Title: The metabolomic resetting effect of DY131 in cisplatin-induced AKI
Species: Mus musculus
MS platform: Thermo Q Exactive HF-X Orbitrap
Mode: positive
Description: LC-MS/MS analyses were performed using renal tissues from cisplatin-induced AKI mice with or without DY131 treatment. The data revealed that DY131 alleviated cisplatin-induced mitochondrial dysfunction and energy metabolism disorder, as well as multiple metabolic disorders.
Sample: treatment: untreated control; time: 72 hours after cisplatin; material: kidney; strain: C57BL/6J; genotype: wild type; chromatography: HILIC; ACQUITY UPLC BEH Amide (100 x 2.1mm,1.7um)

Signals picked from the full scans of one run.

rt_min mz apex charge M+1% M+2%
10.80 324.1 9.2e3 - - -
10.80 760.6 7.6e3 - - -
10.80 186.1 6.0e3 - - -
10.80 685.2 5.8e3 - - -
10.80 923.7 5.2e3 - - -
10.81 194.2 9.4e4 - - -
10.81 876.8 1.1e4 - - -
10.81 758.2 5.0e3 - - -
10.81 240.1 4.3e3 - - -
10.81 282.2 3.5e3 - - -
10.83 759.6 5.8e3 - - -
10.83 246.1 4.3e3 - - -
10.85 208.2 1.7e5 - - -
10.85 196.1 1.0e4 - - -
10.85 198.1 8.9e3 - - -
10.85 285.0 5.3e3 - - -
10.86 113.1 3.6e4 - - -
10.86 221.1 3.7e3 - - -
10.88 83.1 1.6e5 - - -
10.88 433.3 5.3e3 - - -
10.88 420.3 3.8e3 - - -
10.90 265.1 2.1e4 - - -
10.90 346.1 1.5e4 - - -
10.90 298.3 6.0e3 - - -
10.91 104.1 2.9e5 - - -
10.91 97.1 9.4e4 - - -
10.91 296.2 5.0e3 - - -
10.93 247.1 2.5e4 - - -
10.93 417.2 6.7e3 - - -
10.95 108.0 5.0e4 - - -
10.95 186.1 8.6e3 - - -
10.95 269.1 6.7e3 - - -
10.95 284.1 5.4e3 - - -
10.96 160.9 2.6e4 - - -
10.96 251.0 1.5e4 - - -
10.98 236.1 2.5e4 - - -
10.98 312.1 1.7e4 - - -
10.98 105.1 1.6e4 - - -
10.98 291.1 9.0e3 - - -
10.99 222.1 2.7e4 - - -
10.99 198.1 1.2e4 - - -
10.99 232.1 5.0e3 - - -
11.01 208.2 1.9e5 - - -
11.01 122.5 1.0e4 - - -
11.01 223.1 8.3e3 - - -
11.03 142.1 6.6e4 - - -
11.03 108.1 4.4e4 - - -
11.03 289.3 3.3e4 - - -
11.03 184.1 1.0e4 - - -
11.03 197.1 9.0e3 - - -
11.03 783.6 8.2e3 - - -
11.03 612.2 7.9e3 - - -
11.03 810.6 7.5e3 - - -
11.03 203.1 4.7e3 - - -
11.04 153.1 6.6e4 - - -
11.04 247.1 3.0e4 - - -
11.04 236.1 2.7e4 - - -
11.04 224.2 2.3e4 - - -
11.04 200.1 1.6e4 - - -
11.04 265.1 1.3e4 - - -
11.04 297.1 9.8e3 - - -
11.04 76.0 5.2e3 - - -
11.06 97.1 1.1e5 - - -
11.06 177.1 1.9e4 - - -
11.06 496.3 1.0e4 - - -
11.06 82.1 9.9e3 - - -
11.06 72.1 9.6e3 - - -
11.06 246.1 7.3e3 - - -
11.09 104.1 2.8e5 - - -
11.09 95.1 5.0e4 - - -
11.09 141.1 4.0e4 - - -
11.09 241.1 1.1e4 - - -
11.09 75.0 4.5e3 - - -
11.11 179.1 1.8e4 - - -
11.11 269.1 1.3e4 - - -
11.11 231.0 1.3e4 - - -
11.11 184.1 1.2e4 - - -
11.11 211.2 1.1e4 - - -
11.11 538.2 8.5e3 - - -
11.11 196.1 8.3e3 - - -
11.11 298.1 7.3e3 - - -
11.11 381.2 7.1e3 - - -
11.11 189.1 6.3e3 - - -
11.11 812.5 5.7e3 - - -
11.12 288.3 2.0e5 - - -
11.12 137.0 2.0e5 - - -
11.12 194.2 1.3e5 - - -
11.12 167.2 7.7e4 - - -
11.12 153.1 7.5e4 - - -
11.12 182.1 3.7e4 - - -
11.12 200.1 1.4e4 - - -
11.12 161.1 1.1e4 - - -
11.12 190.1 8.3e3 - - -
11.12 703.6 8.0e3 - - -
11.12 329.2 6.6e3 - - -
11.12 433.3 5.7e3 - - -
11.14 256.3 5.7e4 1 20 -
11.14 258.1 3.2e4 - - -
11.14 292.2 1.0e4 - - -
11.14 192.1 7.4e3 - - -
